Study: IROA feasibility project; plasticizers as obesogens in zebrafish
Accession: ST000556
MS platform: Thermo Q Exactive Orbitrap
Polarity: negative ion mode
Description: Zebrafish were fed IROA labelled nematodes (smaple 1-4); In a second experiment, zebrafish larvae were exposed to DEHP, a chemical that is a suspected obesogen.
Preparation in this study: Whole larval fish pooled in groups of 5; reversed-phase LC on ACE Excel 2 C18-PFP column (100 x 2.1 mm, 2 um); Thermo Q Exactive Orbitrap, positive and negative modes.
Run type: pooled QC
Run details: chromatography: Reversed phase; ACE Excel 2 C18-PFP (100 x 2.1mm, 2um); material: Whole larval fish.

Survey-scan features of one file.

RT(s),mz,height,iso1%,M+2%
103,88.899,1.2e5,-,-
103,90.027,8.9e4,-,-
104,89.075,1.3e5,-,-
104,301.983,6.5e4,-,-
104,347.040,1.2e5,15,-
104,257.994,1.6e5,6,-
104,150.017,1.2e5,-,-
104,185.994,8.9e4,-,-
104,341.030,5.9e4,-,-
105,279.060,4.4e5,10,-
105,240.012,4.2e5,7,-
105,253.093,2.4e5,-,-
105,165.005,8.2e4,-,-
105,345.973,7.3e4,-,-
105,164.012,5.4e4,-,-
105,256.094,5.1e4,-,-
105,126.019,8.8e4,-,-
105,226.012,6.4e4,-,-
105,92.007,6.1e4,-,-
105,202.941,5.8e4,-,-
105,129.032,9.1e4,-,-
105,318.044,4.5e5,13,-
105,89.011,1.1e5,-,-
106,380.016,6.4e4,-,-
106,172.025,1.4e5,-,-
106,161.045,6.5e4,-,-
106,296.064,3.2e5,15,-
106,134.994,1.2e5,-,-
106,502.038,6.3e4,-,-
106,306.993,5.3e4,-,-
107,358.033,2.7e5,15,-
107,858.106,5.3e4,-,-
107,525.061,1.3e5,-,-
107,503.079,1.2e5,-,-
107,275.027,5.2e4,-,-
107,184.024,6.2e4,-,-
107,462.992,1.9e5,-,-
107,185.032,1.5e5,-,-
107,373.004,5.0e4,-,-
108,334.041,2.9e5,-,-
108,384.958,2.6e5,-,-
108,166.793,2.3e5,-,-
108,280.002,1.2e5,-,-
108,142.025,9.8e4,-,-
108,447.027,5.9e4,-,-
108,264.988,5.6e4,-,-
108,397.049,2.3e5,-,-
108,303.022,2.2e5,-,-
108,183.016,1.2e5,-,-
108,671.105,7.2e4,-,-
108,285.011,3.1e5,14,-
108,124.014,3.0e5,-,-
108,541.027,2.0e5,15,-
108,547.041,1.4e5,-,-
108,268.033,1.2e5,-,-
108,335.689,9.5e4,-,-
108,334.401,6.8e4,-,-
108,291.023,5.6e4,-,-
108,167.246,2.9e5,-,-
108,166.800,8.4e4,-,-
109,189.002,2.7e5,-,-
109,356.023,7.3e4,-,-
109,693.083,5.2e4,-,-
109,81.008,5.2e4,-,-
109,419.001,1.1e5,-,-
110,381.031,2.1e5,15,-
110,359.048,1.4e5,-,-
110,235.008,3.8e5,-,-
110,340.968,7.8e4,-,-
110,224.980,5.6e4,-,-
110,296.979,1.8e5,-,-
110,167.010,1.7e5,-,-
110,89.076,1.0e5,-,-
110,217.016,5.4e4,-,-
111,111.009,2.4e5,-,-
111,173.009,6.3e4,-,-
111,302.996,1.7e5,-,-
111,89.075,1.3e5,-,-
111,176.936,7.3e4,-,-
111,130.051,2.8e5,-,-
111,88.899,9.3e4,-,-
113,146.939,5.4e4,-,-
113,88.965,1.4e5,-,-
113,242.943,5.9e4,-,-
113,165.005,5.9e4,-,-
113,164.927,5.6e4,-,-
113,145.061,6.2e4,-,-
113,190.928,6.1e4,-,-
114,100.988,6.4e4,-,-
114,157.012,5.4e4,-,-
115,89.010,1.3e5,-,-
116,85.004,3.1e5,-,-
116,221.054,2.4e5,-,-
116,173.046,7.5e4,-,-
116,283.024,6.7e4,-,-
117,265.045,9.0e4,-,-
117,197.056,5.0e4,-,-
118,137.035,6.9e4,-,-
118,173.093,5.9e4,-,-
118,232.974,1.1e5,-,-
118,88.901,7.3e4,-,-
119,100.988,5.9e4,-,-
119,137.047,1.6e5,-,-
119,92.007,6.0e4,-,-
119,132.995,5.4e4,-,-
120,181.036,3.9e5,7,-
120,203.019,2.8e5,7,-
120,136.028,1.2e5,-,-
120,88.899,1.2e5,-,-
120,171.007,1.0e5,-,-
120,271.006,6.3e4,-,-
120,271.031,7.8e4,-,-
120,161.009,3.2e5,7,-
120,247.008,8.4e4,-,-
120,89.076,9.8e4,-,-
121,115.004,7.7e4,-,-
121,75.008,5.2e4,-,-
121,100.988,6.0e4,-,-
121,89.075,1.8e5,-,-
122,129.019,1.1e5,-,-
122,222.991,1.5e5,-,-
124,143.032,6.3e4,-,-
124,221.067,5.5e4,-,-
124,232.998,2.4e5,-,-
125,229.070,2.3e5,12,-
125,215.017,2.1e5,8,4
125,147.030,1.5e5,5,-
125,276.987,9.0e4,-,-
125,291.039,8.0e4,-,-
125,160.998,7.4e4,-,-
126,88.901,5.2e4,-,-
127,184.000,7.4e4,-,-
127,89.010,1.3e5,-,-
128,88.965,1.3e5,-,-
128,242.943,5.7e4,-,-
129,218.946,1.6e5,-,-
129,89.075,1.2e5,-,-
129,88.899,1.0e5,-,-
130,188.056,9.4e4,-,-
130,133.050,1.4e5,-,-
130,198.038,7.5e4,-,-
131,88.983,2.0e5,-,-
131,88.040,7.8e4,-,-
131,102.956,5.2e4,-,-
131,260.046,1.7e5,-,-
131,198.074,2.5e5,-,-
131,152.047,9.5e4,-,-
131,145.037,9.0e4,-,-
131,174.077,6.8e4,-,-
132,72.992,2.2e5,-,-
132,89.075,1.1e5,-,-
133,89.076,8.9e4,-,-
133,162.839,6.7e4,-,-
133,88.901,7.4e4,-,-
134,185.007,1.5e5,5,-
134,257.028,9.4e4,-,-
134,139.001,8.1e4,-,-
134,160.842,7.2e4,-,-
135,228.996,1.7e5,9,-
135,99.008,9.5e4,-,-
135,73.029,3.1e5,-,-
135,188.002,1.6e5,-,-
136,243.049,1.3e5,7,-
137,101.024,7.7e4,-,-
137,320.977,7.3e4,-,-
137,100.988,6.9e4,-,-
137,160.998,1.0e5,-,-
137,88.899,8.1e4,-,-
137,229.070,4.4e5,10,-
137,215.017,2.8e5,9,-
137,215.073,1.2e5,-,-
137,143.032,1.1e5,-,-
137,89.075,1.1e5,-,-
137,276.987,9.0e4,-,-
138,291.039,1.1e5,-,-
138,88.901,6.0e4,-,-
138,232.998,2.0e5,6,-
138,88.965,1.5e5,-,-
140,88.967,8.8e4,-,-
142,89.076,1.3e5,-,-
142,129.019,1.1e5,-,-
142,88.899,8.9e4,-,-
142,173.009,3.0e5,8,-
142,190.928,6.3e4,-,-
142,198.936,7.2e4,-,-
143,146.939,5.1e4,-,-
144,88.899,1.1e5,-,-
144,242.943,6.1e4,-,-
145,202.941,5.3e4,-,-
145,89.075,1.3e5,-,-
146,219.013,5.6e4,-,-
146,88.901,7.5e4,-,-
148,241.021,2.1e5,8,-
148,197.068,1.2e5,-,-
148,194.049,1.0e5,-,-
148,148.954,5.3e4,-,-
148,88.983,2.0e5,-,-
148,132.995,9.4e4,-,-
148,88.899,9.4e4,-,-
148,304.034,6.4e4,-,-
